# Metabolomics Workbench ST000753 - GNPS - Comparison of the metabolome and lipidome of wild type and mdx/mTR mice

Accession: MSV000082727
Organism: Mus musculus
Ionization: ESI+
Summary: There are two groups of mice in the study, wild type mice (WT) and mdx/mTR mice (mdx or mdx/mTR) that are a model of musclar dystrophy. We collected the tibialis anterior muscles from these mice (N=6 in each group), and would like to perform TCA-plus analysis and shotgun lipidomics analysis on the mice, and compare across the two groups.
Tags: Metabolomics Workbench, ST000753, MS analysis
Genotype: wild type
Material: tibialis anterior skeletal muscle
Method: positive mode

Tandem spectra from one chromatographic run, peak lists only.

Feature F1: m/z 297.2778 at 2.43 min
mz:121.0279 ab:3; mz:149.0227 ab:100; mz:150.0262 ab:88; mz:205.0857 ab:12; mz:206.0883 ab:20; mz:256.2691 ab:4; mz:261.2610 ab:3; mz:279.2274 ab:4; mz:280.1637 ab:36; mz:297.2797 ab:10

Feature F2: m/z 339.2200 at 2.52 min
mz:59.0617 ab:4; mz:163.1489 ab:4; mz:256.1278 ab:11; mz:303.2737 ab:12; mz:307.2659 ab:20; mz:321.2133 ab:100; mz:321.2832 ab:12; mz:322.2785 ab:6; mz:322.3039 ab:6; mz:339.2164 ab:19

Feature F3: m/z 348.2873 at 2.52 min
mz:71.0876 ab:3; mz:109.1003 ab:2; mz:220.1255 ab:3; mz:221.2264 ab:3; mz:235.1494 ab:3; mz:239.2371 ab:19; mz:257.2460 ab:4; mz:313.2733 ab:100; mz:331.2840 ab:52; mz:348.2897 ab:69

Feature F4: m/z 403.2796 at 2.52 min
mz:59.0631 ab:3; mz:121.1021 ab:1; mz:125.1086 ab:2; mz:244.1991 ab:1; mz:321.2098 ab:95; mz:354.2828 ab:2; mz:368.3232 ab:1; mz:386.3232 ab:3; mz:403.2823 ab:100

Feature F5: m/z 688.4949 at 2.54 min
mz:171.1018 ab:8; mz:184.0720 ab:34; mz:227.1256 ab:28; mz:397.2208 ab:61; mz:415.2348 ab:54; mz:483.3705 ab:63; mz:497.3893 ab:4; mz:503.3105 ab:3; mz:653.4619 ab:100; mz:671.4719 ab:42

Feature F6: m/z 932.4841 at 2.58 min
mz:279.1606 ab:2; mz:525.1733 ab:1; mz:581.2410 ab:12; mz:637.3063 ab:100; mz:654.3326 ab:49; mz:932.4874 ab:14

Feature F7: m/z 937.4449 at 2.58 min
mz:301.1404 ab:36; mz:637.3062 ab:2; mz:659.2881 ab:91; mz:937.4410 ab:100

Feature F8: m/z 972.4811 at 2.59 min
mz:525.1798 ab:2; mz:581.2419 ab:12; mz:637.3062 ab:100; mz:638.3089 ab:6; mz:654.3329 ab:34; mz:655.3343 ab:1; mz:972.4835 ab:32

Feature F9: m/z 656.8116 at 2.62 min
mz:525.1762 ab:6; mz:526.1795 ab:4; mz:527.1876 ab:9; mz:581.2375 ab:28; mz:582.2481 ab:9; mz:583.2474 ab:37; mz:637.3063 ab:77; mz:639.3113 ab:100; mz:654.3345 ab:14; mz:656.8074 ab:34

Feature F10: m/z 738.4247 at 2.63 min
mz:101.1087 ab:2; mz:102.0926 ab:2; mz:102.1286 ab:19; mz:525.1810 ab:1; mz:581.2396 ab:7; mz:637.3026 ab:24; mz:659.2854 ab:1; mz:738.4200 ab:100

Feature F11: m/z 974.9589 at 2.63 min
mz:581.2401 ab:14; mz:637.3052 ab:100; mz:638.3079 ab:11; mz:639.3129 ab:6; mz:640.3057 ab:3; mz:654.3291 ab:22; mz:659.2863 ab:75; mz:660.2873 ab:3; mz:966.4413 ab:4; mz:974.9595 ab:87

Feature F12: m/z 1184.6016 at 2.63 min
mz:119.0860 ab:2; mz:263.1275 ab:1; mz:307.1172 ab:2; mz:397.2018 ab:5; mz:411.1830 ab:2; mz:531.2745 ab:100; mz:548.3027 ab:15; mz:637.3045 ab:8; mz:654.3343 ab:3; mz:1184.6016 ab:62

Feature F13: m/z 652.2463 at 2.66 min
mz:184.0726 ab:7; mz:185.0761 ab:1; mz:511.3633 ab:1; mz:579.2277 ab:5; mz:581.2445 ab:5; mz:635.2915 ab:100; mz:635.3807 ab:2; mz:637.3034 ab:6; mz:644.2911 ab:2; mz:644.3223 ab:2

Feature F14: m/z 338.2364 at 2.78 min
mz:59.0627 ab:100; mz:60.0655 ab:19; mz:60.0813 ab:13; mz:88.1093 ab:6; mz:149.1365 ab:5; mz:228.2312 ab:13; mz:279.0917 ab:14; mz:280.1042 ab:9; mz:310.3065 ab:14; mz:338.2398 ab:23

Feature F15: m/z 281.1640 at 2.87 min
mz:121.0270 ab:2; mz:122.0315 ab:3; mz:123.0323 ab:2; mz:149.0229 ab:58; mz:150.0262 ab:82; mz:151.0274 ab:100; mz:205.0835 ab:4; mz:206.0884 ab:9; mz:207.0922 ab:21; mz:281.1644 ab:32

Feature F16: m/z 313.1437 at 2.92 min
mz:91.0536 ab:70; mz:95.0816 ab:5; mz:149.0216 ab:100; mz:165.1232 ab:4; mz:205.0816 ab:29; mz:263.2397 ab:5; mz:281.2417 ab:10; mz:281.2589 ab:8; mz:295.3006 ab:4; mz:313.1457 ab:68

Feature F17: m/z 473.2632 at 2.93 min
mz:59.0626 ab:17; mz:111.0475 ab:1; mz:184.0733 ab:1; mz:209.0752 ab:1; mz:301.1422 ab:2; mz:413.2614 ab:2; mz:413.2800 ab:2; mz:438.3600 ab:2; mz:456.3432 ab:6; mz:473.2650 ab:100

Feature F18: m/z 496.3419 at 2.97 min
mz:184.0724 ab:9; mz:283.1744 ab:1; mz:355.3206 ab:26; mz:435.2913 ab:1; mz:436.1728 ab:1; mz:461.3994 ab:1; mz:478.3250 ab:15; mz:479.3837 ab:1; mz:479.4001 ab:3; mz:496.3391 ab:100

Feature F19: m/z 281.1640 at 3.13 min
mz:121.0270 ab:3; mz:122.0309 ab:4; mz:127.0865 ab:2; mz:149.0229 ab:56; mz:150.0269 ab:82; mz:151.0282 ab:100; mz:205.0840 ab:5; mz:206.0890 ab:11; mz:207.0918 ab:17; mz:281.1668 ab:33

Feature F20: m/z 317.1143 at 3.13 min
mz:113.0590 ab:1; mz:124.1210 ab:1; mz:163.0789 ab:1; mz:256.9573 ab:11; mz:264.2483 ab:3; mz:282.2512 ab:2; mz:299.2118 ab:1; mz:299.2220 ab:3; mz:300.1542 ab:3; mz:317.1149 ab:100

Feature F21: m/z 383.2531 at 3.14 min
mz:300.1982 ab:2; mz:301.1449 ab:26; mz:309.2162 ab:3; mz:323.2269 ab:100; mz:324.2300 ab:4; mz:341.2384 ab:2; mz:347.3028 ab:1; mz:351.2860 ab:2; mz:365.3185 ab:6; mz:383.2548 ab:47

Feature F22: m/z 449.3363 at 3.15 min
mz:59.0626 ab:26; mz:104.9936 ab:8; mz:307.2526 ab:7; mz:315.2345 ab:8; mz:367.2837 ab:65; mz:389.2598 ab:26; mz:407.2569 ab:2; mz:417.3307 ab:2; mz:431.3826 ab:6; mz:449.3341 ab:100

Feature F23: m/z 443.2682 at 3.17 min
mz:301.1412 ab:1; mz:309.2107 ab:49; mz:322.1972 ab:1; mz:323.2263 ab:100; mz:324.2310 ab:4; mz:341.2402 ab:3; mz:382.2538 ab:1; mz:383.2496 ab:30; mz:443.2664 ab:69

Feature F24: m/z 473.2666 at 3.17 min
mz:59.0628 ab:12; mz:310.2156 ab:3; mz:384.2543 ab:2; mz:413.2234 ab:2; mz:413.2527 ab:2; mz:413.2691 ab:4; mz:420.2297 ab:2; mz:455.3322 ab:4; mz:456.2351 ab:2; mz:473.2623 ab:100

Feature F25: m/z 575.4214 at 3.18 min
mz:59.0621 ab:7; mz:149.0209 ab:6; mz:150.0263 ab:4; mz:205.0861 ab:6; mz:279.1587 ab:12; mz:280.1633 ab:13; mz:387.3049 ab:15; mz:499.3558 ab:8; mz:517.3625 ab:8; mz:575.4186 ab:100

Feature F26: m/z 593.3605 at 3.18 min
mz:251.0507 ab:1; mz:307.1060 ab:6; mz:363.1707 ab:16; mz:367.2704 ab:1; mz:419.2346 ab:15; mz:462.3027 ab:1; mz:463.3255 ab:2; mz:475.2992 ab:10; mz:591.4594 ab:1; mz:593.3613 ab:100

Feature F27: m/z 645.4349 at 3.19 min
mz:301.0699 ab:2; mz:301.0850 ab:1; mz:301.1397 ab:100; mz:307.2558 ab:2; mz:361.1614 ab:2; mz:367.2805 ab:13; mz:504.3720 ab:7; mz:585.4016 ab:4; mz:627.3926 ab:3; mz:645.4417 ab:41

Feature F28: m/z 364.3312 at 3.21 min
mz:253.2490 ab:4; mz:254.2580 ab:4; mz:255.2601 ab:8; mz:273.2693 ab:3; mz:323.2262 ab:100; mz:327.2845 ab:4; mz:329.2962 ab:58; mz:346.2993 ab:3; mz:347.3068 ab:45; mz:364.3322 ab:11

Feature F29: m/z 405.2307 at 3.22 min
mz:221.1672 ab:1; mz:323.2251 ab:100; mz:341.2453 ab:2; mz:345.2141 ab:2; mz:364.2528 ab:12; mz:405.2307 ab:41

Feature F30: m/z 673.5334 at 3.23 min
mz:315.2337 ab:1; mz:329.2430 ab:100; mz:367.2825 ab:16; mz:389.2610 ab:6; mz:613.5057 ab:9; mz:673.5355 ab:80

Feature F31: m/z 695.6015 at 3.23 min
mz:59.0615 ab:3; mz:329.2428 ab:1; mz:350.3058 ab:8; mz:351.3083 ab:100; mz:367.2701 ab:1; mz:580.5364 ab:22; mz:635.4883 ab:5; mz:695.6021 ab:43

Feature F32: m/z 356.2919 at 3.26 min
mz:95.0847 ab:2; mz:97.1028 ab:2; mz:227.1299 ab:2; mz:303.2995 ab:3; mz:307.2600 ab:9; mz:321.2029 ab:2; mz:338.2025 ab:5; mz:339.2914 ab:8; mz:339.3246 ab:51; mz:356.2951 ab:100

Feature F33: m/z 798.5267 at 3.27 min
mz:149.0206 ab:2; mz:184.0730 ab:11; mz:391.2860 ab:10; mz:740.4949 ab:1; mz:754.4357 ab:1; mz:762.4909 ab:2; mz:762.5200 ab:1; mz:780.4923 ab:4; mz:780.5211 ab:11; mz:798.5240 ab:100

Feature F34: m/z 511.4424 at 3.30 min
mz:59.0628 ab:15; mz:184.0742 ab:9; mz:293.1921 ab:11; mz:325.2271 ab:8; mz:347.2516 ab:8; mz:429.2376 ab:8; mz:451.2897 ab:8; mz:476.2297 ab:19; mz:494.2279 ab:12; mz:511.4375 ab:100

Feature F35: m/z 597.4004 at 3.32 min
mz:203.1435 ab:2; mz:219.1747 ab:100; mz:524.3121 ab:1; mz:553.2455 ab:1; mz:580.3803 ab:8; mz:597.4044 ab:80

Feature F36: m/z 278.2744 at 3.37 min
mz:89.0599 ab:9; mz:98.9754 ab:19; mz:149.0218 ab:100; mz:158.0132 ab:78; mz:205.0834 ab:47; mz:218.0432 ab:3; mz:218.0680 ab:26; mz:243.1094 ab:9; mz:261.2366 ab:9; mz:261.2480 ab:6

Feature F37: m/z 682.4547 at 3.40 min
mz:59.0618 ab:5; mz:237.1629 ab:3; mz:411.1700 ab:3; mz:531.2706 ab:6; mz:637.3030 ab:3; mz:637.3478 ab:8; mz:665.3447 ab:15; mz:665.4462 ab:2; mz:665.4744 ab:4; mz:682.4506 ab:100

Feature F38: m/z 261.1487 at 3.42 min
mz:98.9751 ab:100; mz:99.9767 ab:31; mz:140.0019 ab:50; mz:141.0390 ab:16; mz:158.9905 ab:17; mz:159.0359 ab:28; mz:160.0034 ab:51; mz:201.0229 ab:25; mz:201.0569 ab:13; mz:226.1049 ab:20

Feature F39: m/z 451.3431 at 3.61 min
mz:59.0623 ab:20; mz:60.0653 ab:4; mz:60.0839 ab:2; mz:149.0235 ab:1; mz:301.1363 ab:1; mz:392.2882 ab:2; mz:419.3552 ab:4; mz:433.3584 ab:2; mz:433.4118 ab:1; mz:451.3466 ab:100

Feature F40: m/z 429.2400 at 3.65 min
mz:59.0627 ab:5; mz:132.1357 ab:3; mz:184.0727 ab:1; mz:361.3168 ab:1; mz:362.3123 ab:3; mz:383.3119 ab:2; mz:383.3350 ab:1; mz:394.3756 ab:1; mz:412.3618 ab:1; mz:429.2402 ab:100

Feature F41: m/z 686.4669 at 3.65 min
mz:113.1328 ab:2; mz:149.0229 ab:24; mz:167.0337 ab:5; mz:205.0867 ab:7; mz:261.1485 ab:3; mz:279.1582 ab:28; mz:391.2828 ab:100; mz:408.3134 ab:4; mz:545.4152 ab:3; mz:686.4578 ab:16

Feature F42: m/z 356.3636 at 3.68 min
mz:59.0627 ab:55; mz:88.1151 ab:6; mz:249.1888 ab:6; mz:253.1491 ab:12; mz:298.3163 ab:11; mz:321.3147 ab:14; mz:339.1796 ab:6; mz:339.2076 ab:8; mz:339.2843 ab:7; mz:339.3269 ab:100

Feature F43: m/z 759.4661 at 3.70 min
mz:184.0710 ab:41; mz:185.0709 ab:13; mz:219.1743 ab:100; mz:306.1062 ab:13; mz:369.1907 ab:12; mz:524.2726 ab:97; mz:564.3517 ab:11; mz:686.3915 ab:23; mz:742.4222 ab:15; mz:742.4457 ab:11

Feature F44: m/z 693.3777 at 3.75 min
mz:59.0626 ab:3; mz:301.1411 ab:4; mz:302.1442 ab:4; mz:303.1481 ab:2; mz:413.2657 ab:7; mz:414.2696 ab:14; mz:415.2720 ab:12; mz:578.5227 ab:1; mz:633.3120 ab:1; mz:693.3809 ab:100

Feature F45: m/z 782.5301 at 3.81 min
mz:184.0722 ab:18; mz:546.2570 ab:1; mz:764.5203 ab:77; mz:782.5358 ab:100

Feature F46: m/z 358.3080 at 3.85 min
mz:165.0710 ab:1; mz:256.9613 ab:4; mz:256.9858 ab:1; mz:273.2521 ab:1; mz:281.2397 ab:1; mz:341.0954 ab:19; mz:341.2485 ab:1; mz:341.3076 ab:3; mz:341.3606 ab:1; mz:358.3050 ab:100

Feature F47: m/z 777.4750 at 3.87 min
mz:163.1103 ab:7; mz:179.1049 ab:11; mz:217.1579 ab:6; mz:219.1748 ab:38; mz:468.2164 ab:10; mz:524.2786 ab:11; mz:592.2632 ab:7; mz:648.3143 ab:23; mz:704.3889 ab:30; mz:777.4769 ab:100

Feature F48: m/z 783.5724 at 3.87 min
mz:184.0721 ab:15; mz:185.0748 ab:3; mz:393.2956 ab:23; mz:413.2642 ab:13; mz:578.5417 ab:1; mz:624.4554 ab:2; mz:642.4830 ab:3; mz:724.5032 ab:1; mz:765.5215 ab:100

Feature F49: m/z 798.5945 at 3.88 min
mz:149.0223 ab:15; mz:167.0317 ab:5; mz:184.0720 ab:6; mz:261.1485 ab:3; mz:279.1598 ab:7; mz:391.2832 ab:100; mz:408.3086 ab:4; mz:639.4884 ab:2; mz:762.5167 ab:2; mz:780.5182 ab:18

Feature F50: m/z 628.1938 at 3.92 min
mz:223.0631 ab:20; mz:266.9989 ab:14; mz:281.0504 ab:15; mz:297.0826 ab:8; mz:341.0175 ab:14; mz:355.0705 ab:72; mz:371.0993 ab:100; mz:429.0890 ab:13; mz:445.1194 ab:26; mz:628.1954 ab:77

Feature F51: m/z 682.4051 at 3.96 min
mz:145.1008 ab:1; mz:173.0954 ab:1; mz:201.0908 ab:5; mz:523.3787 ab:1; mz:541.3887 ab:49; mz:664.4049 ab:4; mz:665.3355 ab:1; mz:665.3633 ab:2; mz:665.4654 ab:4; mz:682.4102 ab:100

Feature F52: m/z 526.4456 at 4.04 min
mz:88.1134 ab:20; mz:385.2769 ab:12; mz:459.3862 ab:14; mz:477.4165 ab:4; mz:491.4009 ab:5; mz:491.4331 ab:9; mz:491.4581 ab:7; mz:509.3978 ab:7; mz:509.4599 ab:7; mz:526.4410 ab:100

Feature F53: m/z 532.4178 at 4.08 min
mz:185.1150 ab:4; mz:227.1230 ab:4; mz:259.1540 ab:22; mz:313.2734 ab:39; mz:327.2856 ab:3; mz:473.2656 ab:4; mz:483.3645 ab:3; mz:497.3849 ab:92; mz:515.3973 ab:19; mz:532.4161 ab:100

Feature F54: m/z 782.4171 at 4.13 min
mz:184.0732 ab:13; mz:542.2808 ab:1; mz:599.4793 ab:1; mz:623.4717 ab:5; mz:641.4576 ab:1; mz:641.4857 ab:2; mz:746.4841 ab:1; mz:764.5188 ab:37; mz:782.4128 ab:100

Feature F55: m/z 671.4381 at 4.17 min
mz:301.1411 ab:11; mz:393.2965 ab:100; mz:627.5114 ab:12; mz:671.4360 ab:84

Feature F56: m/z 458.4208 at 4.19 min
mz:88.1132 ab:100; mz:315.1848 ab:11; mz:391.3559 ab:13; mz:398.2937 ab:9; mz:405.3793 ab:6; mz:409.3250 ab:7; mz:423.3999 ab:10; mz:441.3275 ab:12; mz:441.3934 ab:14; mz:458.4164 ab:95

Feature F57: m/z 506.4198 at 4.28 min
mz:88.1135 ab:39; mz:116.1031 ab:5; mz:116.1441 ab:11; mz:311.2860 ab:5; mz:377.1910 ab:9; mz:433.2487 ab:9; mz:489.2276 ab:5; mz:489.2994 ab:6; mz:489.3806 ab:8; mz:506.4185 ab:100

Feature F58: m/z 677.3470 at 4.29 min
mz:59.0636 ab:9; mz:286.1625 ab:3; mz:384.1885 ab:1; mz:398.2931 ab:2; mz:579.5396 ab:5; mz:615.2261 ab:2; mz:616.1603 ab:2; mz:617.1753 ab:19; mz:617.1983 ab:4; mz:677.3486 ab:100

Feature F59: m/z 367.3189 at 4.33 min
mz:88.1121 ab:100; mz:89.0735 ab:2; mz:89.1156 ab:35; mz:149.0223 ab:1; mz:263.0208 ab:1; mz:280.0956 ab:2; mz:301.1461 ab:1; mz:322.3095 ab:9; mz:335.3040 ab:2; mz:367.3184 ab:100

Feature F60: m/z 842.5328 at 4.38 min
mz:184.0717 ab:1; mz:659.4650 ab:11; mz:783.4591 ab:13; mz:788.5270 ab:1; mz:806.5546 ab:1; mz:824.5137 ab:1; mz:824.5538 ab:2; mz:842.5377 ab:100

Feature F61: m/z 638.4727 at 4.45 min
mz:301.1406 ab:100; mz:335.1850 ab:3; mz:360.3201 ab:4; mz:453.1196 ab:3; mz:509.1808 ab:10; mz:534.2751 ab:3; mz:565.2518 ab:9; mz:597.4111 ab:9; mz:621.3094 ab:89; mz:638.4817 ab:22

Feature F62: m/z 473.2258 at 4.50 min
mz:147.0192 ab:9; mz:165.0297 ab:4; mz:229.0034 ab:4; mz:305.0363 ab:4; mz:361.0972 ab:9; mz:361.1948 ab:6; mz:413.2660 ab:15; mz:417.1597 ab:100; mz:417.2539 ab:4; mz:473.2238 ab:74

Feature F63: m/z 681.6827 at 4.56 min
mz:59.0621 ab:2; mz:223.0508 ab:2; mz:335.1755 ab:4; mz:344.3495 ab:15; mz:453.1218 ab:4; mz:509.1834 ab:19; mz:565.2489 ab:16; mz:621.3109 ab:100; mz:622.3139 ab:3; mz:681.6776 ab:4

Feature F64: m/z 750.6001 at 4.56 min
mz:129.1009 ab:3; mz:184.0720 ab:14; mz:360.3220 ab:2; mz:413.2661 ab:100; mz:715.5504 ab:1; mz:732.4902 ab:1

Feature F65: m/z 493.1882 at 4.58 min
mz:102.1264 ab:8; mz:103.0886 ab:3; mz:103.1298 ab:2; mz:159.0784 ab:3; mz:205.0418 ab:3; mz:223.0498 ab:20; mz:241.0628 ab:5; mz:305.0350 ab:3; mz:335.1957 ab:2; mz:493.1956 ab:100

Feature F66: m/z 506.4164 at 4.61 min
mz:88.1129 ab:66; mz:227.2020 ab:6; mz:377.1859 ab:5; mz:377.2055 ab:6; mz:433.2424 ab:6; mz:465.3324 ab:5; mz:489.2219 ab:11; mz:489.3154 ab:24; mz:489.4142 ab:8; mz:506.4218 ab:100

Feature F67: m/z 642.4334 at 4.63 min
mz:119.0860 ab:9; mz:385.2961 ab:15; mz:487.3416 ab:9; mz:505.3527 ab:21; mz:512.1911 ab:9; mz:513.1984 ab:10; mz:569.2574 ab:10; mz:625.3236 ab:100; mz:625.4102 ab:60; mz:642.4373 ab:50

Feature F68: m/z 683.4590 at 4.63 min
mz:336.1832 ab:2; mz:509.1845 ab:2; mz:510.1878 ab:9; mz:511.1922 ab:13; mz:566.2547 ab:6; mz:567.2526 ab:15; mz:621.3140 ab:4; mz:622.3120 ab:19; mz:623.3186 ab:100; mz:683.4655 ab:12

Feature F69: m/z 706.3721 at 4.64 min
mz:86.0721 ab:15; mz:86.0989 ab:2; mz:184.0728 ab:7; mz:357.0571 ab:1; mz:621.2888 ab:1; mz:646.2961 ab:6; mz:646.3208 ab:2; mz:671.4474 ab:1; mz:689.4490 ab:1; mz:706.3805 ab:100

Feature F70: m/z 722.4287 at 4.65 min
mz:101.1083 ab:2; mz:102.1287 ab:32; mz:335.1802 ab:1; mz:433.1573 ab:1; mz:453.1245 ab:1; mz:509.1852 ab:4; mz:565.2473 ab:3; mz:621.3126 ab:62; mz:720.1277 ab:1; mz:722.4290 ab:100

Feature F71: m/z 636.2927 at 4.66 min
mz:184.0596 ab:6; mz:509.1762 ab:10; mz:619.3032 ab:4; mz:621.3008 ab:100

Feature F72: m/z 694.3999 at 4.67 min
mz:74.0978 ab:11; mz:579.5334 ab:17; mz:621.3119 ab:6; mz:694.3979 ab:100

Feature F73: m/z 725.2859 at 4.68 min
mz:102.1278 ab:3; mz:103.1306 ab:2; mz:622.3057 ab:2; mz:622.3398 ab:1; mz:623.3154 ab:5; mz:624.3199 ab:6; mz:643.2917 ab:100; mz:684.2308 ab:12; mz:684.2621 ab:3; mz:725.2879 ab:45

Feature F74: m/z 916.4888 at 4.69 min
mz:335.1766 ab:1; mz:509.1839 ab:5; mz:565.2444 ab:10; mz:621.3105 ab:100; mz:638.3349 ab:30; mz:647.5024 ab:17

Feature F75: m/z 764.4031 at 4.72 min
mz:143.1538 ab:15; mz:144.1566 ab:4; mz:509.1850 ab:8; mz:565.2473 ab:11; mz:579.5345 ab:4; mz:621.3082 ab:100; mz:623.4960 ab:9; mz:663.3212 ab:17; mz:704.3052 ab:7; mz:746.5110 ab:4

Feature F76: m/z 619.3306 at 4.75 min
mz:321.1606 ab:79; mz:337.1560 ab:100; mz:337.1787 ab:15; mz:428.3039 ab:17; mz:456.3394 ab:27; mz:559.2320 ab:30; mz:601.5259 ab:21; mz:602.3150 ab:54; mz:619.3238 ab:78; mz:619.3395 ab:70

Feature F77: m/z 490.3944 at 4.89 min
mz:100.1126 ab:27; mz:313.2732 ab:3; mz:327.2827 ab:4; mz:328.2579 ab:8; mz:329.2620 ab:8; mz:449.4093 ab:3; mz:455.3226 ab:3; mz:455.3467 ab:3; mz:473.3758 ab:4; mz:490.3954 ab:100

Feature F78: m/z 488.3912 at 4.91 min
mz:57.0760 ab:2; mz:127.1134 ab:3; mz:311.2916 ab:3; mz:327.2520 ab:100; mz:376.2086 ab:4; mz:421.3677 ab:3; mz:428.3589 ab:3; mz:453.3645 ab:6; mz:471.4205 ab:3; mz:488.3961 ab:67

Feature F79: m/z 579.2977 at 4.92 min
mz:301.1404 ab:100; mz:579.2938 ab:20

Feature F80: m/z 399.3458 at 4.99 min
mz:199.0605 ab:41; mz:255.1932 ab:23; mz:299.1562 ab:50; mz:338.9376 ab:24; mz:338.9636 ab:24; mz:338.9922 ab:30; mz:339.3333 ab:30; mz:354.3697 ab:42; mz:382.3338 ab:60; mz:382.3774 ab:100

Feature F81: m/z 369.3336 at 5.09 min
mz:88.1160 ab:12; mz:89.1158 ab:24; mz:164.9580 ab:10; mz:197.1302 ab:14; mz:199.9642 ab:14; mz:223.0923 ab:15; mz:266.9772 ab:31; mz:301.1381 ab:22; mz:324.3271 ab:100; mz:369.3305 ab:98

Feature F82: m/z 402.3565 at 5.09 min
mz:83.0501 ab:4; mz:101.0624 ab:6; mz:111.0434 ab:18; mz:115.0726 ab:5; mz:129.0563 ab:16; mz:143.0715 ab:20; mz:301.1418 ab:4; mz:353.3024 ab:40; mz:385.3299 ab:100; mz:385.3696 ab:13

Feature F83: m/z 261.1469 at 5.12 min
mz:98.9758 ab:100; mz:99.9760 ab:33; mz:100.0382 ab:4; mz:140.0011 ab:23; mz:141.0058 ab:46; mz:142.0317 ab:14; mz:160.0313 ab:22; mz:201.0744 ab:16; mz:244.1487 ab:12

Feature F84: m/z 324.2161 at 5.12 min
mz:86.0962 ab:10; mz:149.0234 ab:75; mz:189.1598 ab:9; mz:205.0773 ab:26; mz:205.0930 ab:12; mz:205.1031 ab:9; mz:279.1509 ab:36; mz:279.1669 ab:21; mz:307.2071 ab:11; mz:324.2150 ab:100

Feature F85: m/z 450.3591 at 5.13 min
mz:57.0738 ab:3; mz:59.0625 ab:100; mz:60.0658 ab:12; mz:60.0830 ab:5; mz:71.0847 ab:3; mz:149.0216 ab:8; mz:275.1656 ab:4; mz:289.1773 ab:3; mz:391.2885 ab:7; mz:433.3340 ab:34

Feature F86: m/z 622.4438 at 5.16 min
mz:119.0863 ab:25; mz:223.0510 ab:23; mz:335.1774 ab:15; mz:454.1409 ab:23; mz:509.1868 ab:34; mz:510.1892 ab:100; mz:565.2699 ab:15; mz:566.2528 ab:75; mz:605.4252 ab:74; mz:622.4462 ab:91

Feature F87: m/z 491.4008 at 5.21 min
mz:59.0620 ab:9; mz:95.0831 ab:1; mz:100.1148 ab:5; mz:101.0676 ab:3; mz:101.1068 ab:13; mz:346.3131 ab:1; mz:435.2354 ab:1; mz:473.4606 ab:4; mz:491.4006 ab:100

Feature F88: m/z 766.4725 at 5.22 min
mz:184.0727 ab:28; mz:577.5153 ab:4; mz:625.4708 ab:5; mz:625.5104 ab:14; mz:651.5495 ab:7; mz:707.3804 ab:8; mz:707.4045 ab:5; mz:748.5321 ab:10; mz:749.5109 ab:4; mz:766.4832 ab:100

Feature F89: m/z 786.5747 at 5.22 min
mz:184.0721 ab:13; mz:413.2686 ab:1; mz:601.5100 ab:2; mz:603.4412 ab:1; mz:645.4866 ab:8; mz:727.4292 ab:1; mz:728.5213 ab:100; mz:769.5456 ab:1; mz:786.5779 ab:39

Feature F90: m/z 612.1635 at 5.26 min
mz:207.0329 ab:14; mz:223.0640 ab:24; mz:266.9951 ab:8; mz:281.0514 ab:85; mz:297.0825 ab:70; mz:299.0597 ab:13; mz:355.0701 ab:77; mz:373.0777 ab:8; mz:595.1390 ab:21; mz:612.1624 ab:100

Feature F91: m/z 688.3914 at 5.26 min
mz:163.1098 ab:49; mz:219.1750 ab:99; mz:392.2825 ab:19; mz:393.2896 ab:15; mz:470.2341 ab:12; mz:503.3140 ab:17; mz:547.4488 ab:18; mz:586.1901 ab:28; mz:632.3339 ab:100; mz:688.3949 ab:57

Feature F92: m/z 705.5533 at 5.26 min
mz:163.1103 ab:2; mz:184.0724 ab:20; mz:219.1741 ab:7; mz:576.2713 ab:1; mz:632.3293 ab:6; mz:632.3739 ab:1; mz:687.5632 ab:1; mz:688.3832 ab:1; mz:688.4139 ab:2; mz:705.5521 ab:100

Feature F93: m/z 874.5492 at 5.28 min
mz:669.4927 ab:1; mz:691.4687 ab:14; mz:815.4638 ab:14; mz:874.5391 ab:100

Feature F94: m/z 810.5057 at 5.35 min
mz:385.2747 ab:7; mz:624.5067 ab:1; mz:625.5168 ab:11; mz:669.4893 ab:100; mz:810.5100 ab:95

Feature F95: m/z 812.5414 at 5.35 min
mz:184.0736 ab:9; mz:386.2784 ab:3; mz:623.5053 ab:15; mz:627.5293 ab:5; mz:669.4921 ab:8; mz:670.4904 ab:12; mz:671.4961 ab:100; mz:753.4471 ab:4; mz:754.5388 ab:83; mz:795.5169 ab:2

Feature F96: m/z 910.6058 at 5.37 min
mz:184.0715 ab:6; mz:650.5134 ab:1; mz:652.5450 ab:3; mz:725.5511 ab:97; mz:848.4398 ab:2; mz:850.4494 ab:2; mz:850.4994 ab:3; mz:850.5386 ab:8; mz:852.5540 ab:100; mz:907.6762 ab:1

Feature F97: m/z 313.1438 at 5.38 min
mz:65.0384 ab:3; mz:91.0552 ab:66; mz:121.0249 ab:6; mz:149.0221 ab:100; mz:181.0874 ab:3; mz:184.1046 ab:3; mz:205.0872 ab:29; mz:212.1253 ab:4; mz:239.0668 ab:10; mz:296.1834 ab:5

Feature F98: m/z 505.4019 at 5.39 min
mz:59.0638 ab:28; mz:227.1204 ab:4; mz:487.4134 ab:3; mz:488.3892 ab:1; mz:505.3986 ab:100

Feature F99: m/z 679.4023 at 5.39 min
mz:59.0620 ab:14; mz:184.0726 ab:100; mz:185.0739 ab:15; mz:621.3340 ab:6; mz:677.3481 ab:3

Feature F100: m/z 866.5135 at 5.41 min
mz:184.0736 ab:4; mz:589.5204 ab:1; mz:779.5400 ab:4; mz:806.5701 ab:10; mz:807.4388 ab:11; mz:808.5600 ab:1; mz:808.5889 ab:2; mz:848.5847 ab:2; mz:848.6173 ab:1; mz:866.5142 ab:100

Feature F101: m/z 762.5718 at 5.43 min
mz:184.0726 ab:15; mz:621.4890 ab:7; mz:704.5232 ab:100; mz:762.5707 ab:53

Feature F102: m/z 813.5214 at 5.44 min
mz:184.0721 ab:6; mz:670.4860 ab:5; mz:671.4918 ab:5; mz:672.5032 ab:24; mz:741.4421 ab:2; mz:754.4472 ab:3; mz:754.5436 ab:3; mz:755.5381 ab:38; mz:800.5238 ab:7; mz:813.5178 ab:100

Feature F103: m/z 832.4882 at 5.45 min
mz:184.0741 ab:17; mz:185.0770 ab:5; mz:607.5078 ab:5; mz:637.5287 ab:5; mz:647.4977 ab:21; mz:649.5145 ab:14; mz:691.4694 ab:28; mz:709.4675 ab:5; mz:789.4325 ab:11; mz:832.4930 ab:100

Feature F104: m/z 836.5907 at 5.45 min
mz:184.0731 ab:11; mz:651.5327 ab:10; mz:778.5391 ab:100; mz:836.5859 ab:24

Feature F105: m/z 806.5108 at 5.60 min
mz:124.9996 ab:5; mz:184.0725 ab:100; mz:185.0756 ab:52; mz:186.0775 ab:24; mz:803.9844 ab:14

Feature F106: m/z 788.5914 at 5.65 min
mz:184.0725 ab:12; mz:603.5250 ab:1; mz:647.5047 ab:100; mz:730.5401 ab:74; mz:754.5409 ab:1; mz:755.5348 ab:1

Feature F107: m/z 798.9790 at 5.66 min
mz:131.0916 ab:16; mz:184.0726 ab:100; mz:391.2861 ab:47; mz:483.3693 ab:21; mz:528.3100 ab:43; mz:550.3233 ab:22; mz:613.5163 ab:47; mz:657.4958 ab:18; mz:766.5630 ab:26; mz:792.4819 ab:40

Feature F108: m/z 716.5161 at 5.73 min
mz:170.0565 ab:1; mz:184.0730 ab:17; mz:185.0741 ab:1; mz:547.4714 ab:10; mz:575.4934 ab:1; mz:714.2677 ab:1; mz:716.5257 ab:100

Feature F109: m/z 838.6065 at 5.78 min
mz:184.0720 ab:2; mz:651.5344 ab:13; mz:652.5376 ab:20; mz:653.5412 ab:100; mz:696.5115 ab:1; mz:697.5181 ab:53; mz:780.5520 ab:13; mz:830.5724 ab:1

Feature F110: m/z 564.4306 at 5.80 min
mz:102.9815 ab:4; mz:120.9941 ab:23; mz:193.0149 ab:25; mz:211.0296 ab:9; mz:289.1765 ab:21; mz:361.1997 ab:4; mz:379.2090 ab:7; mz:379.2225 ab:10; mz:547.4030 ab:69; mz:564.4308 ab:100

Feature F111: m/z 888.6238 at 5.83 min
mz:184.0740 ab:9; mz:627.5377 ab:3; mz:628.5394 ab:18; mz:830.5711 ab:100; mz:888.6202 ab:21

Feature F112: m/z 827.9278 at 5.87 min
mz:184.0728 ab:100; mz:645.4847 ab:76; mz:671.4984 ab:31; mz:769.4656 ab:24; mz:769.5557 ab:68; mz:806.5571 ab:43; mz:806.5881 ab:49; mz:807.5795 ab:69; mz:808.6010 ab:19; mz:809.5842 ab:68

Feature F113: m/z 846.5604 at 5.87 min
mz:184.0736 ab:2; mz:341.2983 ab:1; mz:385.2750 ab:1; mz:518.3189 ab:1; mz:647.5026 ab:14; mz:649.5132 ab:1; mz:651.5346 ab:34; mz:786.5411 ab:1; mz:788.5264 ab:12; mz:846.5675 ab:100

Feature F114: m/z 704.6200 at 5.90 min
mz:86.0974 ab:2; mz:124.9998 ab:5; mz:184.0728 ab:100; mz:185.0760 ab:35; mz:686.5683 ab:9; mz:702.3303 ab:5

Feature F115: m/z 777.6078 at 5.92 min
mz:184.0734 ab:11; mz:605.5258 ab:1; mz:605.5479 ab:1; mz:622.4922 ab:2; mz:635.5085 ab:1; mz:636.5024 ab:11; mz:719.5526 ab:7; mz:756.5372 ab:2; mz:757.5552 ab:1; mz:777.5981 ab:100

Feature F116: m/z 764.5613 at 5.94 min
mz:184.0729 ab:19; mz:337.2748 ab:4; mz:623.5043 ab:86; mz:706.5396 ab:100

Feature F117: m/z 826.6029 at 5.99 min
mz:184.0718 ab:13; mz:627.5313 ab:17; mz:643.4608 ab:5; mz:643.4838 ab:2; mz:651.5095 ab:2; mz:651.5345 ab:4; mz:671.5026 ab:24; mz:685.5174 ab:51; mz:767.4689 ab:9; mz:768.5510 ab:100

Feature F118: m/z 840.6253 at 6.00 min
mz:184.0730 ab:11; mz:651.5333 ab:2; mz:654.5515 ab:2; mz:655.5571 ab:12; mz:657.4833 ab:11; mz:697.5154 ab:5; mz:698.5250 ab:8; mz:699.5270 ab:68; mz:781.4801 ab:9; mz:782.5702 ab:100
